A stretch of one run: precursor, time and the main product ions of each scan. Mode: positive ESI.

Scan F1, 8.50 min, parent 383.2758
383.277, 1000; 136.072, 106; 186.127, 98; 100.091, 94; 282.279, 91; 149.142, 85; 198.859, 83; 310.037, 83; 162.904, 80; 117.074, 75; 237.136, 75; 161.133, 74; 135.008, 72; 364.979, 72; 159.116, 71; 196.860, 68; 267.057, 68; 228.976, 65; 367.330, 65; 197.136, 64; 212.904, 62; 381.193, 62; 199.145, 59; 229.054, 58; 250.218, 55; 337.300, 55; 213.163, 49; 323.187, 49; 363.284, 48; 381.124, 48; 196.027, 46; 373.959, 46; 281.292, 45; 366.272, 45; 302.246, 43

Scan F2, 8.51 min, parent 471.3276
471.328, 1000; 209.076, 104; 104.970, 97; 158.024, 94; 169.125, 89; 427.319, 89; 246.880, 88; 428.322, 88; 188.942, 86; 194.022, 86; 156.136, 83; 188.030, 82; 283.098, 81; 327.306, 79; 409.441, 79; 443.323, 79; 325.356, 78; 330.269, 78; 368.398, 78; 223.968, 72; 455.982, 70; 325.267, 69; 184.890, 67; 135.003, 66; 194.876, 66; 206.126, 66; 275.125, 66; 469.303, 66; 337.070, 64; 469.348, 64; 52.072, 63; 191.987, 63; 280.086, 63; 331.195, 63; 257.174, 60; 423.448, 60

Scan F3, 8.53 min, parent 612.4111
612.413, 1000; 609.338, 122; 233.175, 82; 310.313, 63; 610.340, 62; 331.215, 57; 565.544, 57; 389.243, 51; 545.365, 50; 117.093, 49; 155.023, 45; 311.320, 45; 186.127, 39; 563.370, 39; 469.387, 38; 390.243, 38; 234.173, 37; 337.118, 37; 87.048, 36; 132.987, 36; 184.895, 36; 313.012, 36; 217.005, 35; 323.155, 35; 326.081, 35; 90.981, 35; 342.808, 35; 503.300, 35; 312.320, 34; 157.126, 33; 226.953, 33; 429.273, 33

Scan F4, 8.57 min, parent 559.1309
559.127, 1000; 357.066, 236; 299.075, 223; 223.063, 184; 227.041, 179; 301.054, 175; 225.043, 166; 184.886, 134; 224.068, 124; 228.047, 121; 287.009, 119; 358.063, 109; 256.269, 103; 163.146, 100; 301.203, 96; 349.434, 92; 227.001, 90; 515.324, 89; 373.071, 86; 471.232, 86; 445.708, 84; 168.057, 82; 300.051, 82; 356.061, 82; 285.004, 81; 286.015, 81; 240.855, 80; 301.091, 80; 225.065, 78; 197.124, 77; 247.214, 76; 252.095, 76; 303.020, 76; 372.101, 76; 374.084, 76; 164.920, 73

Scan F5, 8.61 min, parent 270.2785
270.278, 1000; 230.143, 122; 133.107, 116; 143.089, 104; 119.087, 103; 210.126, 97; 149.089, 93; 190.135, 91; 226.253, 88; 145.079, 85; 148.092, 85; 266.865, 85; 136.960, 82; 239.109, 82; 240.099, 82; 243.149, 82; 125.070, 79; 97.103, 78; 164.930, 78; 189.113, 78; 161.075, 76; 185.103, 76; 238.154, 75; 95.059, 73; 187.102, 73; 234.188, 70; 211.125, 69; 158.157, 66; 117.057, 60; 212.241, 57; 175.095, 56; 117.955, 54; 256.123, 54; 106.064, 53; 150.056, 53; 109.927, 48

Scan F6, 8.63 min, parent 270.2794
270.279, 1000; 171.101, 106; 162.079, 101; 134.097, 99; 189.079, 96; 107.086, 88; 144.061, 88; 227.127, 84; 229.241, 84; 135.080, 77; 148.095, 74; 181.138, 71; 238.169, 71; 252.073, 70; 231.138, 68; 213.120, 64; 226.256, 64; 158.150, 58; 195.093, 58; 116.975, 57; 239.066, 54; 242.075, 51; 242.143, 48; 117.042, 47

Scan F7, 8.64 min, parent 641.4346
641.434, 1000; 117.090, 130; 175.135, 65; 186.122, 52; 545.380, 47; 389.245, 39; 621.413, 31; 313.200, 28; 89.063, 28; 133.091, 27; 188.104, 27; 305.156, 27; 417.977, 27; 283.018, 26; 400.250, 26; 429.302, 26; 111.079, 25; 430.308, 25; 562.367, 25; 174.023, 24; 331.214, 24; 221.151, 24; 621.116, 24; 634.430, 24; 148.907, 23

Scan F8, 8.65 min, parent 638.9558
117.092, 1000; 175.137, 437; 581.275, 292; 371.240, 266; 313.204, 261; 487.325, 221; 184.884, 208; 90.979, 206; 282.076, 206; 115.078, 203; 97.068, 186; 140.960, 181; 284.271, 178; 637.337, 176; 337.025, 171; 346.275, 171; 239.087, 166; 137.004, 163; 215.143, 163; 255.160, 163; 275.217, 161; 353.190, 158; 390.257, 158; 233.177, 156; 311.296, 156; 600.955, 153; 234.067, 151; 166.941, 148; 331.199, 148; 442.973, 148

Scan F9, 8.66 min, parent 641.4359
641.434, 1000; 117.093, 104; 283.259, 66; 175.135, 65; 353.212, 64; 131.992, 53; 87.045, 47; 284.267, 47; 115.076, 44; 185.889, 44; 143.070, 42; 395.947, 42; 584.016, 40; 121.015, 40; 133.084, 40; 144.083, 39; 271.068, 39; 291.679, 39; 382.208, 39; 448.277, 39; 99.077, 38; 206.897, 38; 331.213, 38; 583.247, 38; 157.101, 37; 184.884, 37; 190.904, 37

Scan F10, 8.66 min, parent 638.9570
117.094, 1000; 389.249, 876; 175.133, 752; 313.198, 658; 353.186, 474; 447.296, 457; 198.857, 419; 157.121, 406; 367.259, 325; 512.156, 316; 175.160, 312; 230.984, 299; 582.285, 299; 371.262, 291; 409.008, 291; 359.751, 282; 371.235, 273; 563.371, 273; 115.078, 269; 184.891, 269; 231.156, 269; 637.147, 269; 186.130, 265; 515.333, 265; 182.895, 261; 185.079, 261; 274.150, 261; 331.207, 261; 287.164, 256

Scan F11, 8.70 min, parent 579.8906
87.045, 1000; 559.872, 609; 381.295, 527; 234.181, 495; 559.368, 482; 203.129, 459; 560.368, 441; 119.098, 386; 175.136, 382; 475.280, 354; 399.227, 345; 145.091, 341; 319.258, 341; 200.120, 332; 182.898, 327; 301.153, 327; 233.171, 323; 342.774, 323; 87.878, 318; 457.279, 318; 117.090, 309; 120.098, 309; 400.235, 309; 530.331, 309; 113.059, 300; 90.977, 295; 140.910, 295

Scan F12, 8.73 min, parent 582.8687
582.869, 1000; 559.362, 652; 87.047, 602; 558.013, 318; 559.869, 318; 217.117, 290; 560.368, 254; 241.102, 251; 580.548, 235; 579.538, 229; 476.298, 227; 96.093, 207; 284.811, 207; 417.247, 193; 79.058, 191; 97.066, 185; 203.123, 182; 176.057, 180; 341.197, 180; 399.229, 180; 143.106, 171; 226.958, 171; 410.678, 171; 411.093, 171; 300.969, 169; 422.003, 169; 386.980, 163; 244.124, 158; 579.624, 158; 190.843, 155; 300.800, 155; 478.350, 155; 517.330, 155; 578.395, 155

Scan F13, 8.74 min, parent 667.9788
622.027, 1000; 175.132, 972; 117.091, 748; 233.177, 493; 115.077, 431; 313.201, 425; 389.250, 306; 383.418, 261; 621.415, 255; 447.289, 249; 604.417, 235; 206.141, 232; 540.007, 232; 623.035, 232; 133.087, 218; 146.099, 218; 186.124, 218; 215.145, 215; 168.107, 210; 176.139, 201; 118.096, 195; 248.160, 195; 358.207, 195; 541.009, 195; 176.067, 190; 476.982, 190; 371.248, 187

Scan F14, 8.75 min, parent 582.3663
582.364, 1000; 299.306, 206; 559.357, 180; 130.158, 148; 282.279, 148; 182.149, 139; 87.046, 134; 304.196, 121; 319.088, 118; 553.344, 109; 559.893, 107; 127.038, 102; 429.275, 97; 133.109, 95; 254.885, 95; 293.076, 95; 309.205, 95; 263.129, 93; 300.797, 93; 348.911, 93; 159.004, 92; 255.148, 92; 312.338, 90; 323.303, 90; 443.124, 90; 536.357, 90; 575.936, 90; 579.687, 90; 174.053, 88; 180.869, 88; 206.889, 88; 304.071, 88; 580.554, 88

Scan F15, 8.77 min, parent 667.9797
117.092, 1000; 622.030, 990; 175.135, 488; 233.176, 418; 291.218, 292; 283.267, 281; 623.038, 277; 99.082, 265; 621.432, 236; 371.242, 207; 255.157, 195; 563.380, 176; 150.981, 174; 353.185, 170; 661.441, 166; 205.052, 164; 87.002, 162; 622.520, 159; 447.303, 149; 108.087, 147; 483.477, 147; 133.087, 145; 373.223, 143; 234.174, 141; 565.971, 139; 289.896, 137; 389.249, 137; 540.006, 137; 120.967, 135; 117.111, 131; 161.063, 131; 510.405, 131; 448.293, 130; 622.424, 130

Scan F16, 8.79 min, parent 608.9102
87.046, 1000; 588.888, 700; 203.129, 533; 588.388, 455; 175.134, 329; 531.309, 324; 359.208, 293; 327.338, 266; 353.232, 247; 233.179, 245; 310.307, 245; 565.569, 237; 88.048, 213; 417.238, 206; 282.285, 201; 589.891, 191; 200.122, 186; 565.384, 184; 261.173, 179; 277.151, 174; 575.783, 174; 145.084, 169; 388.970, 169; 570.425, 169; 282.320, 167; 299.303, 167; 178.120, 165; 530.833, 165

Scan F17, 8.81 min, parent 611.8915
611.889, 1000; 609.342, 225; 588.395, 161; 87.047, 145; 588.889, 141; 203.132, 109; 282.279, 94; 589.897, 90; 589.391, 75; 117.094, 66; 281.288, 62; 417.233, 62; 184.889, 61; 341.311, 61; 610.342, 54; 529.039, 52; 284.882, 51; 246.101, 50; 99.080, 49; 553.358, 48; 275.109, 46; 341.193, 46; 487.314, 46; 488.499, 46; 267.256, 46; 302.914, 46; 311.320, 46; 327.336, 46; 232.913, 45

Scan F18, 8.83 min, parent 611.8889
611.890, 1000; 559.363, 211; 588.382, 207; 87.044, 189; 610.346, 155; 328.337, 145; 417.242, 125; 560.361, 122; 609.343, 114; 282.285, 113; 399.241, 109; 80.952, 107; 509.596, 101; 341.195, 96; 359.031, 96; 559.458, 93; 115.076, 92; 310.312, 91; 230.106, 89; 405.245, 89; 88.046, 87; 300.201, 87; 171.099, 84; 241.958, 84; 307.296, 84; 582.379, 84; 589.387, 82; 143.111, 80; 569.190, 80; 588.886, 79; 250.187, 76; 443.308, 76; 573.368, 76; 540.378, 75; 239.229, 74; 442.225, 72

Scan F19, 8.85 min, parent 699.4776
699.477, 1000; 117.092, 184; 233.173, 81; 186.126, 71; 175.133, 62; 313.201, 55; 675.949, 48; 331.216, 41; 488.325, 41; 234.178, 38; 283.792, 38; 447.298, 37; 633.144, 36; 625.072, 35; 244.180, 34; 285.237, 34; 145.084, 33; 118.100, 33; 654.444, 32; 115.078, 32; 273.164, 32; 87.047, 31; 97.064, 30; 515.717, 30; 678.434, 30; 574.409, 29

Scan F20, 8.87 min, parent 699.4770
699.477, 1000; 233.173, 74; 175.135, 63; 117.092, 55; 487.325, 45; 255.156, 38; 563.367, 37; 157.120, 32; 186.125, 31; 311.298, 28; 313.196, 27; 115.075, 25; 371.241, 25; 505.325, 24; 619.391, 23; 101.096, 21; 545.363, 21; 679.593, 21; 603.389, 21; 389.253, 20; 447.288, 20; 621.422, 20; 429.286, 19; 87.047, 19; 187.132, 19

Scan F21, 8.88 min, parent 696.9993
117.092, 1000; 291.215, 719; 233.172, 705; 175.132, 605; 545.365, 380; 135.107, 244; 429.285, 244; 115.077, 238; 371.236, 213; 331.212, 194; 168.109, 188; 390.253, 188; 524.466, 188; 563.369, 184; 503.322, 176; 99.080, 167; 291.105, 167; 215.143, 163; 564.376, 151; 640.393, 151; 159.143, 149; 313.199, 149; 292.216, 147; 679.456, 147

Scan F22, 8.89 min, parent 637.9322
87.046, 1000; 617.402, 669; 203.126, 630; 117.092, 352; 618.408, 345; 399.235, 329; 588.391, 302; 175.130, 272; 145.086, 265; 342.200, 249; 617.910, 245; 359.201, 234; 233.167, 224; 591.377, 213; 457.279, 206; 261.177, 204; 271.055, 202; 636.153, 200; 200.131, 193; 475.294, 193; 97.068, 179; 635.148, 177; 258.157, 175; 618.138, 175; 515.317, 170; 156.072, 161; 306.920, 161; 118.102, 159; 533.323, 156; 291.210, 154; 618.890, 154

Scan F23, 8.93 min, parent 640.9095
640.907, 1000; 617.913, 365; 117.091, 294; 175.135, 221; 617.409, 198; 203.132, 192; 533.334, 182; 311.288, 180; 158.105, 155; 299.165, 155; 588.386, 149; 399.233, 143; 573.271, 141; 589.897, 141; 417.247, 137; 208.054, 133; 418.250, 133; 639.370, 133; 503.355, 131; 177.023, 129; 448.740, 129; 560.376, 129; 87.049, 127; 449.246, 127; 133.086, 123; 145.090, 121; 582.417, 121; 177.115, 120; 431.282, 120; 556.856, 120; 76.924, 118; 581.885, 118; 619.449, 118

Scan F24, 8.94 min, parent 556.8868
553.846, 1000; 99.081, 974; 87.047, 961; 545.380, 948; 429.274, 935; 149.140, 922; 177.088, 896; 157.128, 883; 184.126, 857; 270.329, 844; 273.095, 831; 399.237, 831; 536.899, 831; 115.076, 818; 554.349, 818; 359.023, 805; 555.149, 805; 489.296, 792; 537.355, 792; 515.338, 779; 184.884, 766; 198.859, 766; 285.811, 753; 299.313, 740; 330.219, 740; 263.144, 727; 327.199, 727; 64.039, 714; 140.076, 714; 501.817, 714; 554.714, 701; 303.032, 688; 485.397, 675

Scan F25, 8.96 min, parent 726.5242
117.092, 1000; 551.502, 678; 175.134, 577; 95.088, 272; 603.405, 269; 115.079, 267; 552.508, 247; 244.163, 231; 371.241, 220; 233.177, 210; 487.328, 188; 187.094, 182; 313.199, 177; 291.219, 173; 186.128, 171; 679.453, 161; 155.011, 155; 526.358, 155; 124.080, 153; 188.104, 151; 685.433, 151; 704.455, 149; 683.804, 147; 210.110, 145; 699.457, 143; 314.178, 137; 488.332, 137; 87.048, 133; 197.120, 131; 295.087, 129; 276.043, 127

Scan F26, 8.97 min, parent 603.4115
603.405, 1000; 157.123, 150; 207.098, 112; 229.001, 93; 99.082, 84; 601.419, 75; 211.099, 73; 353.302, 73; 146.912, 72; 264.950, 72; 400.259, 71; 592.691, 70; 592.589, 69; 176.080, 66; 283.079, 65; 161.058, 63; 87.047, 61; 193.152, 60; 233.179, 59; 429.282, 58; 581.387, 57; 412.283, 55; 426.351, 55; 526.216, 55; 543.465, 55; 143.068, 54; 162.902, 52; 430.319, 51

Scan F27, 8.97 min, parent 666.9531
87.045, 1000; 622.028, 857; 646.422, 757; 261.172, 642; 203.126, 511; 117.094, 414; 417.247, 411; 622.121, 411; 341.196, 361; 200.118, 333; 284.815, 315; 204.130, 308; 359.199, 305; 531.313, 305; 233.174, 302; 646.929, 290; 173.123, 268; 551.330, 259; 591.369, 252; 145.089, 246; 160.136, 243; 310.321, 243; 555.407, 240; 533.333, 234; 306.171, 230; 371.029, 230; 437.759, 227; 475.290, 224; 125.065, 221; 317.180, 212; 538.342, 212; 373.084, 209; 487.325, 209; 247.825, 206; 540.001, 206

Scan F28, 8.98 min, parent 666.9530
87.046, 1000; 203.127, 737; 622.029, 556; 646.433, 507; 646.932, 457; 233.179, 355; 117.092, 190; 200.121, 188; 261.167, 176; 506.352, 176; 591.366, 176; 417.243, 172; 341.195, 164; 359.205, 160; 227.133, 150; 197.117, 146; 399.232, 146; 175.134, 143; 146.095, 141; 475.288, 138; 115.076, 131; 124.078, 129; 46.072, 127; 623.029, 125; 647.441, 125

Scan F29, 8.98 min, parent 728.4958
728.498, 1000; 117.092, 119; 233.174, 61; 175.133, 57; 99.082, 38; 505.330, 37; 157.105, 36; 186.124, 34; 313.201, 34; 429.277, 32; 291.221, 31; 332.219, 29; 314.202, 26; 331.209, 24; 176.134, 23; 389.257, 23; 255.157, 22; 487.335, 22; 679.449, 21; 79.058, 20; 455.300, 19; 271.152, 19; 447.303, 19; 206.141, 19; 445.278, 19; 719.497, 18; 137.058, 18; 607.779, 18; 505.370, 18; 235.180, 18; 164.084, 17

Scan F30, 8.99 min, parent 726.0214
117.093, 1000; 175.133, 692; 233.177, 413; 115.078, 232; 215.143, 202; 487.337, 197; 313.200, 189; 719.500, 188; 186.124, 184; 447.296, 174; 331.206, 171; 99.085, 163; 173.118, 151; 445.270, 148; 255.158, 143; 448.300, 138; 503.321, 130; 291.217, 123; 563.376, 119; 371.241, 117; 429.281, 117; 249.248, 113; 621.425, 103; 166.128, 100; 176.133, 97; 256.171, 97

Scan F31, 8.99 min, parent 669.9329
669.931, 1000; 87.047, 174; 646.425, 113; 647.425, 79; 647.431, 66; 203.130, 65; 646.927, 58; 341.193, 55; 399.230, 43; 648.439, 41; 622.030, 39; 233.175, 38; 261.169, 38; 516.316, 37; 359.203, 36; 90.978, 34; 649.400, 32; 183.105, 31; 618.406, 31; 417.243, 30; 192.128, 30; 115.073, 30; 617.903, 30; 475.285, 29; 200.131, 29; 88.050, 29; 142.995, 29; 623.033, 27

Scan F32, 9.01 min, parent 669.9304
669.931, 1000; 646.428, 175; 87.047, 125; 622.029, 94; 203.129, 76; 417.244, 68; 647.429, 64; 88.050, 56; 117.092, 51; 646.923, 49; 623.915, 44; 573.371, 44; 641.425, 44; 99.083, 40; 647.937, 38; 200.118, 38; 473.267, 37; 261.175, 37; 341.191, 36; 124.082, 35; 100.085, 33; 663.077, 33; 255.157, 31; 503.043, 31; 531.840, 30; 650.416, 30; 254.142, 29; 618.336, 29; 284.805, 28; 612.906, 28; 617.405, 28

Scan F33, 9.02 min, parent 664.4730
87.047, 1000; 622.028, 987; 117.092, 789; 203.128, 746; 417.240, 332; 261.168, 319; 175.134, 309; 359.209, 309; 115.075, 254; 540.013, 254; 284.807, 249; 591.372, 231; 341.191, 226; 475.290, 224; 80.056, 219; 632.416, 201; 200.137, 198; 145.089, 193; 99.080, 188; 136.063, 188; 245.845, 188; 81.073, 182; 89.054, 182; 204.136, 180; 229.142, 180; 525.345, 177; 158.953, 172; 182.895, 170; 256.837, 170; 495.273, 170; 651.406, 170; 335.245, 167; 206.138, 165; 277.975, 165; 185.150, 162; 331.239, 162

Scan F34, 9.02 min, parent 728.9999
728.998, 1000; 117.093, 206; 727.484, 167; 177.113, 82; 679.462, 63; 175.136, 62; 505.333, 61; 115.078, 59; 233.174, 59; 563.377, 50; 255.154, 46; 603.410, 45; 133.084, 42; 389.262, 42; 331.214, 41; 561.349, 36; 142.093, 35; 562.383, 35; 100.087, 34; 640.413, 34; 704.463, 34; 232.146, 32; 641.903, 32; 73.013, 32; 186.127, 32; 673.550, 31; 108.084, 30; 113.097, 30; 116.078, 30; 124.087, 30; 311.299, 30

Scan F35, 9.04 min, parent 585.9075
582.862, 1000; 558.014, 845; 184.890, 798; 565.385, 651; 559.758, 582; 79.058, 566; 244.836, 558; 475.992, 550; 560.361, 527; 175.132, 520; 469.304, 520; 583.891, 520; 359.202, 496; 584.403, 496; 215.171, 481; 567.356, 481; 115.076, 465; 157.124, 465; 202.868, 465; 206.963, 465; 256.159, 465; 215.130, 457; 212.126, 450; 252.147, 442; 99.081, 426; 445.273, 426; 475.350, 426; 227.874, 419

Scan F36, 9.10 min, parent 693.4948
87.046, 1000; 203.128, 598; 117.092, 365; 261.171, 312; 233.174, 301; 341.191, 255; 417.245, 229; 533.332, 218; 691.459, 208; 475.290, 175; 116.080, 168; 319.211, 146; 157.117, 139; 649.415, 132; 177.120, 123; 359.200, 123; 108.089, 122; 88.051, 112; 145.086, 110; 554.873, 107; 407.301, 102; 591.360, 102; 415.044, 98; 99.123, 96; 131.037, 96; 175.145, 93; 190.901, 93; 473.263, 89; 690.568, 89; 216.930, 88

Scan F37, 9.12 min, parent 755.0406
117.094, 1000; 175.133, 964; 565.521, 835; 195.003, 719; 566.522, 535; 233.178, 482; 115.078, 472; 313.201, 467; 487.322, 335; 291.217, 315; 186.127, 281; 389.251, 233; 567.519, 228; 299.255, 205; 429.288, 205; 234.183, 191; 109.100, 189; 176.991, 174; 157.104, 170; 603.415, 170; 619.411, 162; 503.320, 161; 87.043, 159; 190.846, 159; 284.811, 159; 297.194, 159; 216.169, 151; 665.669, 145; 116.078, 143; 563.376, 143

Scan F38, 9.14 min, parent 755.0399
117.093, 1000; 565.519, 871; 566.522, 526; 195.004, 362; 115.079, 317; 175.133, 312; 737.508, 255; 233.175, 254; 186.122, 239; 447.291, 189; 291.214, 162; 445.285, 159; 429.283, 158; 563.375, 153; 157.109, 149; 505.323, 149; 677.445, 144; 137.141, 141; 267.268, 139; 244.160, 129; 371.239, 129; 313.194, 124; 177.111, 121; 192.997, 121; 342.303, 121; 373.249, 121; 107.964, 116; 215.147, 116; 223.140, 116; 300.269, 116

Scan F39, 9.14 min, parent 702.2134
355.069, 1000; 223.064, 613; 299.062, 558; 359.027, 464; 356.072, 425; 285.010, 411; 225.043, 306; 371.098, 294; 300.062, 218; 429.088, 172; 360.031, 167; 149.046, 140; 281.051, 135; 357.069, 130; 358.071, 130; 361.025, 124; 301.060, 109; 445.118, 108; 446.121, 107; 699.448, 96; 698.950, 92; 266.998, 88; 430.088, 88; 431.088, 86; 372.103, 85; 373.089, 83; 167.058, 75; 297.082, 72; 343.014, 69; 322.202, 61; 675.944, 60; 700.481, 60; 239.100, 60; 698.449, 59; 269.984, 56; 282.051, 54

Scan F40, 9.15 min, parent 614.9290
596.381, 1000; 612.380, 869; 115.074, 786; 295.186, 759; 157.120, 731; 99.085, 683; 611.893, 683; 559.378, 579; 565.346, 552; 107.968, 490; 155.181, 476; 527.370, 469; 612.419, 469; 559.524, 448; 143.894, 441; 353.237, 441; 158.963, 435; 206.012, 435; 302.945, 435; 512.458, 435; 87.049, 421; 100.083, 414; 260.116, 407; 233.168, 393; 594.411, 393; 613.286, 386; 319.020, 372; 612.478, 372; 273.200, 365; 326.333, 365; 403.674, 365; 573.905, 365; 594.902, 365; 611.389, 365; 159.104, 359; 177.113, 359

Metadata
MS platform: maxis
Preparation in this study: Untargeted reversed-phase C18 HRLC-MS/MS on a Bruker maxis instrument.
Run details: medium: CA-MHB; run type: medium control
Study: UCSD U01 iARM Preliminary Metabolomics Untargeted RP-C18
